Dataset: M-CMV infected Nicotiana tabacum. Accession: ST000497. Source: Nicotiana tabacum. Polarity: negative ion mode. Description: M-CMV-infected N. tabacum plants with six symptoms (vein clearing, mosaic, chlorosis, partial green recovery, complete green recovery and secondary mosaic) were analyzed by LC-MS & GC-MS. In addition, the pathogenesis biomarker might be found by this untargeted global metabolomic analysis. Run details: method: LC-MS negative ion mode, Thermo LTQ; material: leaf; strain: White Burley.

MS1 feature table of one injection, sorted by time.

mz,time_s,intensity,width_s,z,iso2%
433.3,163,6.9e2,10,-,-
458.2,163,6.9e2,3,-,-
481.2,164,1.5e3,8,1,-
434.4,164,7.2e2,7,-,-
345.1,164,1.9e3,3,-,-
506.2,164,7.9e2,3,-,-
382.4,164,7.4e2,3,-,-
592.8,164,7.4e2,3,-,-
272.1,164,6.9e2,5,-,-
480.5,164,6.8e2,4,-,-
224.2,164,6.8e2,6,-,-
316.2,165,1.2e3,3,-,-
192.1,165,1.2e3,16,-,-
450.3,165,7.4e2,12,-,-
175.0,165,5.4e3,2,-,-
320.1,165,3.5e3,2,1,-
367.2,165,3.1e3,2,1,-
417.2,165,1.5e3,4,1,27
389.3,165,1.3e3,3,1,-
661.3,165,7.8e2,3,-,-
627.4,165,7.5e2,3,-,-
517.1,165,7.3e2,5,-,-
350.3,166,1.6e3,3,-,-
486.3,166,7.4e2,5,-,-
351.2,166,1.6e3,3,1,-
278.7,166,8.3e2,5,-,-
378.3,166,7.1e2,5,-,-
286.2,166,7.0e2,10,-,-
312.7,166,6.9e2,4,-,-
347.2,167,1.8e3,2,-,-
535.4,167,7.7e2,3,-,-
337.2,167,7.6e2,5,-,-
510.3,167,7.3e2,3,-,-
502.4,167,7.3e2,17,-,-
494.4,167,2.7e3,3,1,-
178.3,167,2.3e3,8,-,-
501.0,167,1.8e3,2,-,-
318.6,167,1.6e3,12,-,-
303.1,167,1.0e3,3,-,-
533.3,167,7.1e2,4,-,-
428.2,167,6.9e2,4,-,-
395.2,168,2.7e3,4,-,-
441.1,168,1.9e3,2,-,-
516.2,168,9.1e2,5,-,-
344.4,168,7.1e2,5,-,-
314.3,168,6.9e2,17,-,-
394.9,168,3.0e3,6,-,-
387.3,168,1.6e3,3,-,-
258.5,168,9.1e2,1,-,-
388.5,168,8.2e2,5,-,-
348.1,169,1.0e3,4,-,-
462.3,169,7.5e2,4,-,-
332.7,169,7.3e2,6,-,-
697.0,169,5.2e3,2,-,-
719.4,169,1.1e3,2,-,-
338.8,169,9.3e2,3,-,-
362.1,169,8.4e2,3,-,-
111.1,170,1.9e3,4,-,-
239.0,170,1.3e3,18,-,-
370.3,170,8.0e2,2,-,-
624.3,170,6.7e2,10,-,-
515.1,170,6.7e2,2,-,-
329.2,170,1.1e3,3,-,-
416.8,170,8.8e2,4,-,-
453.4,170,2.5e3,2,-,-
265.2,170,1.1e3,4,-,-
226.1,170,1.0e3,14,-,-
394.3,170,8.6e2,8,-,-
537.2,170,7.3e2,4,-,-
389.1,171,1.6e3,3,1,-
507.3,171,7.6e2,9,-,-
457.4,171,6.9e2,6,-,-
443.9,171,6.7e2,12,-,-
639.3,171,6.7e2,4,-,-
259.0,171,8.5e2,4,-,-
326.2,171,7.4e2,7,-,-
457.0,171,7.2e2,6,-,-
263.1,172,3.5e3,2,-,-
247.1,172,2.2e3,5,-,-
807.3,172,2.2e3,2,-,-
303.2,172,2.0e3,2,-,-
435.2,172,1.9e3,2,1,-
412.5,172,1.1e3,2,-,-
314.9,172,1.0e3,3,-,-
670.0,172,1.0e3,2,-,-
404.5,172,7.7e2,12,-,-
447.1,172,7.5e2,5,-,-
274.3,172,6.8e2,3,-,-
473.1,172,2.5e3,1,1,-
373.2,172,2.0e3,3,-,-
479.1,172,1.8e3,3,-,-
472.4,172,1.0e3,3,-,-
413.2,172,9.1e2,4,-,-
273.2,172,7.8e2,5,-,-
424.5,172,6.9e2,4,-,-
514.3,172,6.9e2,7,-,-
469.3,173,1.1e3,2,1,-
325.2,173,8.8e2,3,-,-
621.7,173,7.2e2,3,-,-
499.1,173,7.1e2,7,1,-
